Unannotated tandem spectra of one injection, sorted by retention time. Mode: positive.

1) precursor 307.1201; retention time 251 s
140.040;1.00 | 168.053;0.34 |
164.080;0.08 | 98.979;0.07 |
120.084;0.07 | 122.074;0.07 |
144.049;0.05 | 44.053;0.03 |
58.074;0.03 | 96.994;0.03 |
174.042;0.03 | 175.045;0.03 |
177.976;0.03 | 205.995;0.03

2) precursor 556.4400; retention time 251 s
104.109;1.00 | 371.220;0.05 |
89.063;0.03 | 118.087;0.02 |
140.073;0.02 | 152.056;0.02 |
279.102;0.02

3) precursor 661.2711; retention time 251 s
335.262;1.00 | 104.106;0.52 |
301.043;0.35 | 440.064;0.35 |
162.025;0.18 | 471.235;0.18 |
522.167;0.18 | 544.211;0.18 |
556.206;0.18 | 69.038;0.15 |
107.095;0.15 | 122.027;0.15 |
140.076;0.15 | 147.120;0.15 |
211.075;0.15 | 212.152;0.15 |
242.195;0.15 | 257.150;0.15 |
279.079;0.15 | 295.046;0.15 |
321.083;0.15 | 354.854;0.15 |
369.060;0.15 | 378.203;0.15 |
394.033;0.15 | 401.192;0.15 |
416.168;0.15 | 420.223;0.15 |
425.048;0.15 | 427.104;0.15 |
439.168;0.15 | 439.819;0.15 |
447.221;0.15 | 454.351;0.15 |
462.998;0.15 | 470.171;0.15

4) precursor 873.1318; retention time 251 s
595.078;1.00 | 734.116;0.58 |
456.051;0.23 | 617.080;0.23 |
257.150;0.12 | 335.267;0.12 |
418.114;0.12 | 573.170;0.12 |
595.318;0.12 | 661.273;0.12 |
696.197;0.12 | 756.106;0.12 |
118.089;0.10 | 184.071;0.10 |
236.983;0.10 | 258.140;0.10 |
273.131;0.10 | 296.898;0.10 |
317.032;0.10 | 333.204;0.10 |
460.235;0.10 | 497.079;0.10 |
582.927;0.10 | 596.385;0.10 |
597.078;0.10 | 598.088;0.10 |
643.250;0.10 | 652.159;0.10 |
661.071;0.10 | 679.066;0.10 |
709.287;0.10 | 712.127;0.10 |
723.066;0.10 | 731.818;0.10 |
733.408;0.10 | 734.432;0.10

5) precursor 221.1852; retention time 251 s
104.109;1.00 | 60.083;0.04

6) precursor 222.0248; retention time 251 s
104.111;1.00 | 105.111;0.44 |
60.083;0.06

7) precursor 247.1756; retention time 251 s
118.091;1.00 | 104.109;0.13 |
58.068;0.05 | 59.075;0.03

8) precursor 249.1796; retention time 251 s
132.103;1.00 | 118.089;0.42 |
58.067;0.12 | 59.075;0.06

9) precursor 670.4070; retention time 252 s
144.105;1.00 | 118.091;0.29 |
670.401;0.08 | 436.223;0.03

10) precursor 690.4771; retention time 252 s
221.183;1.00 | 222.189;0.36 |
338.267;0.28 | 257.153;0.21 |
339.255;0.21 | 104.109;0.14 |
573.130;0.14 | 631.377;0.14 |
690.470;0.14 | 436.231;0.07 |
670.314;0.07 | 670.430;0.07 |
672.247;0.07 | 140.070;0.06 |
224.085;0.06 | 235.168;0.06 |
237.167;0.06 | 264.709;0.06 |
337.113;0.06 | 337.247;0.06 |
338.789;0.06 | 340.410;0.06 |
364.284;0.06 | 370.084;0.06 |
378.225;0.06 | 412.151;0.06 |
414.144;0.06 | 435.243;0.06 |
437.154;0.06 | 447.245;0.06 |
456.052;0.06 | 456.166;0.06 |
456.328;0.06 | 469.230;0.06 |
511.265;0.06 | 549.249;0.06

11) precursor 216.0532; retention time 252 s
98.976;1.00 | 172.066;0.16 |
216.053;0.07 | 142.017;0.06 |
58.071;0.04 | 82.001;0.04 |
112.993;0.04 | 116.983;0.04 |
157.041;0.04 | 170.154;0.04 |
173.000;0.04

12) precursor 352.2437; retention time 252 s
118.092;1.00

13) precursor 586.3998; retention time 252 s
235.165;1.00 | 118.088;0.06 |
352.243;0.04

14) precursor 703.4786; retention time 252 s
235.168;1.00 | 352.241;0.67 |
469.309;0.04 | 118.088;0.03

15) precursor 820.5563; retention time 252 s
352.241;1.00 | 469.318;0.65 |
235.168;0.39 | 586.387;0.06

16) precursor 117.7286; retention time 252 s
58.071;1.00 | 59.078;0.44 |
42.039;0.04

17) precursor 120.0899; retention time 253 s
58.068;1.00 | 59.076;0.22 |
118.089;0.07 | 60.075;0.02

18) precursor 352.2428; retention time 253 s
118.094;1.00 | 235.167;0.02

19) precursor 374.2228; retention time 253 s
118.089;1.00 | 140.070;0.07 |
235.165;0.03

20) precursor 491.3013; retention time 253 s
235.165;1.00 | 257.148;0.94 |
118.087;0.55 | 140.071;0.14

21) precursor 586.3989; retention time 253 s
235.167;1.00 | 118.087;0.04 |
352.246;0.04

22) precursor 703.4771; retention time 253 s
235.165;1.00 | 352.243;0.68 |
118.087;0.04 | 469.318;0.03

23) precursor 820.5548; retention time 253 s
352.241;1.00 | 469.315;0.58 |
235.165;0.54 | 586.393;0.03 |
118.087;0.02

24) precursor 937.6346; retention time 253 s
469.318;1.00 | 586.396;0.59 |
352.238;0.36 | 235.167;0.13 |
703.469;0.11 | 820.548;0.05

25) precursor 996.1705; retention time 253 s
469.318;1.00 | 586.400;0.86 |
352.243;0.68 | 703.465;0.57 |
820.540;0.45 | 235.163;0.34 |
937.628;0.17 | 470.314;0.10 |
938.618;0.10 | 587.391;0.09 |
704.472;0.09 | 821.526;0.05 |
236.168;0.05 | 353.233;0.04 |
118.089;0.02

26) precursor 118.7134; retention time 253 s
58.069;1.00 | 59.071;0.88 |
60.079;0.19

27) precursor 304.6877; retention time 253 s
59.070;1.00 | 58.068;0.46 |
60.078;0.20 | 119.090;0.19 |
188.112;0.05 | 129.076;0.03 |
138.081;0.03

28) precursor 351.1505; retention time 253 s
129.071;1.00 | 188.118;0.67 |
118.089;0.33 | 138.079;0.33 |
234.020;0.33 | 147.091;0.29 |
159.107;0.29 | 189.866;0.29 |
196.086;0.29 | 199.076;0.29 |
200.075;0.29 | 201.173;0.29 |
234.192;0.29 | 257.128;0.29 |
259.209;0.29 | 290.193;0.29 |
334.172;0.29

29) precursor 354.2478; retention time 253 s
118.089;1.00 | 119.091;0.47 |
120.093;0.29 | 58.068;0.03

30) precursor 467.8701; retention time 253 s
118.089;1.00 | 120.092;0.29 |
119.090;0.24 | 132.107;0.04 |
235.159;0.04 | 237.165;0.04

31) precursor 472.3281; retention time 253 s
236.173;1.00 | 118.087;0.71 |
119.090;0.62 | 235.167;0.53 |
237.167;0.41 | 238.168;0.39 |
120.089;0.15 | 121.101;0.06 |
133.107;0.06 | 59.074;0.03 |
117.970;0.03 | 122.967;0.03 |
132.108;0.03 | 235.959;0.03 |
236.921;0.03 | 241.044;0.03 |
257.143;0.03 | 259.094;0.03 |
268.136;0.03 | 272.152;0.03 |
274.061;0.03 | 278.903;0.03 |
292.072;0.03 | 332.651;0.03 |
412.259;0.03

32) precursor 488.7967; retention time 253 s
254.142;1.00 | 196.101;0.08 |
118.089;0.05 | 236.168;0.05 |
237.172;0.05 | 255.144;0.05 |
235.176;0.03 | 238.166;0.03

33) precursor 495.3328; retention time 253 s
261.182;1.00 | 144.103;0.98 |
235.167;0.72 | 118.087;0.44 |
254.139;0.40 | 196.099;0.03 |
255.149;0.03

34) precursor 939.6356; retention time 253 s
470.323;1.00 | 588.406;0.95 |
471.329;0.80 | 587.397;0.77 |
469.315;0.74 | 586.386;0.71 |
352.246;0.40 | 353.244;0.33 |
705.479;0.25 | 235.167;0.21 |
704.453;0.17 | 703.465;0.12 |
354.258;0.09 | 261.184;0.07 |
589.422;0.07 | 118.092;0.05 |
144.103;0.05 | 236.173;0.05 |
472.324;0.05 | 590.395;0.05 |
706.480;0.05 | 820.524;0.05 |
821.567;0.05 | 822.534;0.05 |
823.566;0.05 | 355.248;0.02 |
374.207;0.02 | 467.852;0.02 |
468.895;0.02 | 469.744;0.02 |
584.604;0.02 | 585.577;0.02 |
586.570;0.02 | 587.251;0.02 |
588.249;0.02 | 705.315;0.02

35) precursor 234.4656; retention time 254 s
118.091;1.00 | 58.068;0.04 |
59.078;0.03

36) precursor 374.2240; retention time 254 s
140.070;1.00 | 118.089;0.68 |
257.150;0.14 | 96.082;0.03 |
213.167;0.03

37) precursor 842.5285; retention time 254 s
491.300;1.00 | 374.221;0.33 |
257.148;0.30 | 352.241;0.04 |
608.371;0.04 | 469.315;0.02

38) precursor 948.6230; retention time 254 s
491.310;1.00 | 469.328;0.83 |
597.385;0.60 | 538.833;0.53 |
352.244;0.53 | 586.387;0.34 |
725.450;0.32 | 374.221;0.28 |
608.385;0.28 | 235.161;0.22 |
257.146;0.22 | 597.883;0.22 |
655.916;0.22 | 842.524;0.22 |
480.299;0.17 | 539.345;0.17 |
703.462;0.17 | 118.092;0.11 |
421.761;0.11 | 470.327;0.11 |
480.795;0.11 | 492.291;0.11 |
656.423;0.11 | 714.459;0.11 |
820.557;0.11 | 236.154;0.06 |
432.249;0.06 | 479.880;0.06 |
605.909;0.06 | 609.380;0.06 |
726.480;0.06 | 821.555;0.06 |
843.527;0.06 | 937.543;0.06 |
606.086;0.05 | 608.094;0.05

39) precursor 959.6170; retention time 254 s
491.303;1.00 | 608.364;0.26 |
725.458;0.11 | 538.849;0.09 |
374.227;0.04 | 469.315;0.04 |
539.339;0.04 | 597.378;0.04 |
257.148;0.02 | 352.252;0.02 |
421.769;0.02 | 489.782;0.02 |
586.407;0.02 | 597.880;0.02 |
606.511;0.02 | 655.923;0.02 |
842.507;0.02

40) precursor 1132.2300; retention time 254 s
780.989;1.00 | 722.463;0.64 |
663.897;0.45 | 839.520;0.37 |
491.303;0.36 | 781.476;0.34 |
605.370;0.27 | 608.378;0.27 |
722.939;0.27 | 898.059;0.27 |
546.831;0.22 | 586.401;0.22 |
664.400;0.22 | 840.013;0.22 |
624.349;0.16 | 858.503;0.16 |
235.168;0.11 | 352.228;0.11 |
374.235;0.11 | 469.325;0.11 |
507.267;0.11 | 703.485;0.11 |
820.537;0.11 | 898.569;0.11 |
956.584;0.11 | 975.580;0.11 |
1113.251;0.11 | 549.829;0.05 |
605.864;0.05 | 625.108;0.05 |
704.435;0.05 | 725.443;0.05 |
780.624;0.05 | 781.095;0.05 |
937.638;0.05 | 938.589;0.05

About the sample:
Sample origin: Haliotis discus hannai
Mass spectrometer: ABI Sciex 5600 TripleTOF
Sample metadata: method: positive ion mode, HILIC; treatment: 31 °C acute heat for 3 hours; acclimation: 30 °C for 62 days; material: hepatopancreas; heat exposure: group H exposure to 31°C for 3hours; chromatography: HILIC; Acquity UPLC BEH Amide (100 x 2.1mm, 1.7µm)
Study: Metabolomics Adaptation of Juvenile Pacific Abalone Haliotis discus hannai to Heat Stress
